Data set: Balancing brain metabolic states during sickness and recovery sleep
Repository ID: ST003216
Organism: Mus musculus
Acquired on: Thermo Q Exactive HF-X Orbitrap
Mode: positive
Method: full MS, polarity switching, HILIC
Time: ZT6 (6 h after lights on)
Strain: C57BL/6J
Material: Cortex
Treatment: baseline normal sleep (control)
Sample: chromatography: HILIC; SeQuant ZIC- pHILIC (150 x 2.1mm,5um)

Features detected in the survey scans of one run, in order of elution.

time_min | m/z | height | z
15.21 | 135.1015 | 2.8e6 | -
15.21 | 728.8063 | 8.5e5 | -
15.21 | 411.9174 | 4.1e5 | -
15.21 | 212.1010 | 3.9e5 | -
15.22 | 552.8444 | 2.1e6 | -
15.24 | 122.0811 | 2.5e6 | -
15.26 | 902.7953 | 2.6e5 | -
15.30 | 158.9606 | 3.6e6 | -
15.32 | 176.9522 | 6.9e5 | -
15.34 | 176.9757 | 7.7e5 | -
15.34 | 352.9478 | 4.3e5 | -
15.36 | 176.9900 | 7.1e5 | -
15.37 | 122.0811 | 2.7e6 | -
15.37 | 176.9670 | 8.4e5 | -
15.37 | 352.9230 | 4.8e5 | -
15.37 | 254.9483 | 4.5e5 | -
15.37 | 193.9929 | 3.3e5 | -
15.39 | 104.0705 | 4.5e6 | -
15.41 | 212.0707 | 3.0e5 | -
15.43 | 214.9270 | 4.5e5 | -
15.47 | 236.9377 | 3.2e5 | -
15.49 | 124.0968 | 2.4e6 | -
15.49 | 86.0600 | 1.0e6 | -
15.49 | 212.0902 | 4.4e5 | -
15.51 | 212.0894 | 4.2e5 | -
15.51 | 193.9929 | 3.2e5 | -
15.52 | 176.9887 | 4.9e5 | -
15.56 | 217.9976 | 5.0e6 | -
15.56 | 104.0705 | 4.7e6 | -
15.56 | 132.1018 | 2.4e6 | -
15.56 | 176.9900 | 6.4e5 | -
15.56 | 212.1212 | 2.7e5 | -
15.58 | 135.1015 | 2.5e6 | -
15.58 | 352.9241 | 4.1e5 | -
15.62 | 176.9759 | 6.7e5 | -
15.62 | 352.9484 | 3.5e5 | -
15.64 | 122.0811 | 2.9e6 | -
15.64 | 132.1019 | 2.4e6 | -
15.64 | 124.0869 | 1.3e6 | -
15.64 | 176.9535 | 3.5e5 | -
15.66 | 902.8095 | 6.3e5 | -
15.67 | 550.8805 | 4.4e6 | 1
15.67 | 726.8449 | 1.7e6 | 1
15.67 | 574.8262 | 5.8e5 | -
15.67 | 750.7886 | 2.6e5 | -
15.69 | 152.1281 | 1.6e6 | -
15.69 | 748.8266 | 1.3e6 | -
15.69 | 924.7906 | 5.6e5 | -
15.69 | 416.8728 | 3.1e5 | -
15.71 | 104.0705 | 4.2e6 | -
15.71 | 572.8624 | 3.7e6 | 1
15.71 | 770.8083 | 1.2e6 | -
15.71 | 946.7726 | 3.6e5 | -
15.71 | 596.8081 | 2.7e5 | -
15.73 | 594.8443 | 2.6e6 | 1
15.73 | 792.7903 | 8.1e5 | -
15.73 | 968.7539 | 3.0e5 | -
15.73 | 239.9795 | 2.6e5 | -
15.75 | 418.8804 | 4.7e6 | -
15.75 | 440.8624 | 4.0e6 | -
15.75 | 616.8262 | 1.8e6 | -
15.75 | 638.8080 | 1.6e6 | -
15.75 | 814.7719 | 7.9e5 | -
15.75 | 836.7538 | 6.3e5 | -
15.75 | 858.7355 | 4.8e5 | -
15.77 | 462.8443 | 3.1e6 | -
15.77 | 660.7902 | 1.3e6 | -
15.77 | 682.7721 | 1.3e6 | -
15.77 | 546.8268 | 8.9e5 | -
15.77 | 116.0818 | 5.4e5 | -
15.77 | 704.7536 | 5.0e5 | -
15.77 | 880.7176 | 4.7e5 | -
15.77 | 766.7540 | 4.6e5 | -
15.77 | 176.9765 | 4.0e5 | -
15.77 | 202.9244 | 3.9e5 | -
15.77 | 282.9092 | 3.5e5 | -
15.77 | 198.9569 | 3.1e5 | -
15.79 | 484.8263 | 1.4e6 | -
15.79 | 506.8083 | 7.7e5 | -
15.79 | 590.7904 | 5.9e5 | -
15.79 | 568.8086 | 4.4e5 | -
15.79 | 630.8085 | 4.3e5 | -
15.79 | 612.7723 | 3.6e5 | -
15.79 | 736.7728 | 2.6e5 | -
15.81 | 392.8447 | 2.0e6 | -
15.81 | 516.8454 | 4.2e5 | -
15.81 | 696.7549 | 3.6e5 | -
15.81 | 476.8270 | 3.4e5 | -
15.81 | 768.7919 | 3.1e5 | -
15.81 | 622.8096 | 3.0e5 | -
15.81 | 600.8276 | 3.0e5 | -
15.81 | 662.8281 | 2.9e5 | -
15.83 | 666.7733 | 5.7e5 | -
15.83 | 560.8092 | 5.6e5 | -
15.83 | 578.8457 | 5.5e5 | -
15.83 | 684.8099 | 5.1e5 | -
15.83 | 538.8274 | 5.0e5 | -
15.83 | 582.7912 | 4.2e5 | -
15.83 | 644.7913 | 4.0e5 | -
15.83 | 604.7730 | 3.8e5 | -
15.83 | 516.8195 | 3.6e5 | -
15.83 | 706.7917 | 3.6e5 | -
15.83 | 790.7739 | 2.8e5 | -
15.84 | 498.8088 | 6.0e5 | -
15.84 | 688.7553 | 4.0e5 | -
15.84 | 472.8275 | 3.2e5 | -
15.86 | 106.9715 | 2.8e6 | -
15.86 | 616.8368 | 2.9e5 | -
15.86 | 669.8189 | 2.8e5 | -
15.88 | 234.0769 | 2.7e6 | -
15.88 | 538.8015 | 4.7e5 | -
15.88 | 711.8105 | 3.5e5 | -
15.88 | 419.8452 | 3.2e5 | -
15.88 | 647.8370 | 3.2e5 | -
15.88 | 784.8015 | 3.0e5 | -
15.88 | 742.8105 | 3.0e5 | -
15.88 | 492.8236 | 2.8e5 | -
15.88 | 680.8101 | 2.7e5 | -
15.90 | 795.7923 | 3.4e5 | -
15.92 | 928.7571 | 3.4e5 | -
15.92 | 689.8284 | 3.3e5 | -
15.92 | 326.8988 | 3.2e5 | -
15.92 | 937.7755 | 3.0e5 | -
15.92 | 550.8371 | 2.8e5 | -
15.94 | 128.9491 | 1.0e6 | -
15.94 | 261.9614 | 9.5e5 | -
15.94 | 696.8194 | 6.0e5 | -
15.94 | 658.8282 | 3.6e5 | -
15.94 | 844.7751 | 3.6e5 | -
15.94 | 895.7841 | 3.5e5 | -
15.94 | 585.8371 | 2.9e5 | -
15.96 | 326.8730 | 2.8e6 | -
15.96 | 698.7667 | 7.8e5 | -
15.96 | 370.8628 | 6.2e5 | -
15.96 | 539.8464 | 5.7e5 | -
15.96 | 541.8188 | 5.6e5 | -
15.96 | 842.8021 | 5.6e5 | -
15.96 | 561.8279 | 5.4e5 | -
15.96 | 454.8451 | 4.4e5 | -
15.96 | 420.8664 | 4.1e5 | -
15.96 | 926.7839 | 3.5e5 | -
15.96 | 864.7838 | 3.5e5 | -
15.96 | 239.1615 | 3.1e5 | -
15.96 | 572.8060 | 3.0e5 | -
15.96 | 948.7664 | 2.9e5 | -
15.96 | 216.0664 | 2.7e5 | -
15.96 | 261.1207 | 2.6e5 | -
15.97 | 424.8637 | 4.6e6 | -
15.97 | 286.8806 | 4.3e6 | -
15.97 | 592.8024 | 3.2e6 | 1
15.97 | 464.8823 | 2.6e6 | 1
15.97 | 442.9004 | 2.3e6 | -
15.97 | 570.8465 | 2.2e6 | -
15.97 | 508.8461 | 1.9e6 | -
15.97 | 636.7920 | 1.8e6 | -
15.97 | 592.8280 | 1.5e6 | 1
15.97 | 614.8103 | 1.5e6 | -
15.97 | 432.8372 | 1.3e6 | -
15.97 | 466.8419 | 1.1e6 | -
15.97 | 663.8470 | 9.9e5 | -
15.97 | 590.8553 | 9.8e5 | -
15.97 | 705.8380 | 9.2e5 | -
15.97 | 579.8644 | 7.8e5 | -
15.97 | 348.8809 | 7.6e5 | -
15.97 | 720.7745 | 7.6e5 | -
15.97 | 494.8633 | 7.3e5 | -
15.97 | 612.8376 | 7.0e5 | -
15.97 | 643.8373 | 7.0e5 | -
15.97 | 497.8549 | 6.9e5 | -
15.97 | 727.8198 | 6.9e5 | -
15.97 | 758.8202 | 6.6e5 | -
15.97 | 212.0326 | 6.5e5 | -
15.97 | 747.8291 | 5.8e5 | -
15.97 | 528.8549 | 5.5e5 | -
15.97 | 811.8014 | 5.4e5 | -
15.97 | 656.8011 | 5.3e5 | -
15.97 | 760.7928 | 5.3e5 | -
15.97 | 466.8550 | 5.1e5 | -
15.97 | 517.8643 | 4.8e5 | -
15.97 | 718.8018 | 4.7e5 | -
15.97 | 455.8639 | 4.4e5 | -
15.97 | 665.8189 | 4.1e5 | -
15.97 | 707.8104 | 4.1e5 | -
15.97 | 634.8195 | 3.9e5 | -
15.97 | 603.8192 | 3.7e5 | -
15.97 | 813.7745 | 3.7e5 | -
15.97 | 625.7879 | 3.5e5 | -
15.97 | 826.7385 | 3.3e5 | -
15.97 | 875.7753 | 3.2e5 | -
15.97 | 168.9403 | 2.8e5 | -
15.97 | 186.9565 | 2.7e5 | -
15.99 | 402.8819 | 4.2e6 | 1
15.99 | 486.8641 | 2.9e6 | 1
15.99 | 548.8646 | 2.5e6 | 1
15.99 | 658.7740 | 2.4e6 | 1
15.99 | 530.8281 | 2.1e6 | 1
15.99 | 358.8922 | 1.7e6 | -
15.99 | 654.8287 | 1.6e6 | -
15.99 | 676.8103 | 1.3e6 | -
15.99 | 674.8376 | 1.1e6 | -
